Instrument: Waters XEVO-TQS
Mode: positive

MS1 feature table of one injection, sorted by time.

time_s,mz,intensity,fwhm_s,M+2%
169,414.838,1.2e7,7,-
169,262.928,1.2e7,7,-
170,261.008,1.1e7,16,-
171,779.565,1.3e7,7,-
171,393.137,1.2e7,6,-
173,488.517,1.2e7,12,-
173,392.945,1.2e7,20,-
173,262.992,1.2e7,14,-
173,326.561,1.2e7,8,-
173,262.864,1.1e7,6,-
173,268.626,1.1e7,11,-
174,139.497,1.7e7,21,-
174,831.346,1.1e7,16,-
174,261.136,1.1e7,5,-
175,415.158,1.3e7,50,-
175,778.989,1.3e7,17,-
175,334.820,1.2e7,17,-
176,393.073,1.2e7,31,-
176,687.139,1.1e7,11,-
177,779.053,1.2e7,15,-
178,180.791,1.5e7,28,-
178,778.861,1.3e7,18,-
178,778.605,1.1e7,8,-
179,180.919,1.6e7,25,-
179,761.195,1.3e7,30,-
179,349.415,1.1e7,7,-
180,154.670,2.1e7,128,-
180,181.047,1.8e7,33,-
180,686.819,1.3e7,8,-
180,263.056,1.3e7,14,-
180,261.072,1.1e7,11,-
181,180.855,1.6e7,34,-
181,261.136,1.2e7,7,-
181,371.052,1.1e7,12,-
182,155.182,2.2e7,123,-
182,262.864,1.3e7,6,-
182,371.116,1.2e7,21,-
183,154.542,1.7e7,35,-
183,180.983,1.7e7,25,-
183,181.111,1.6e7,26,-
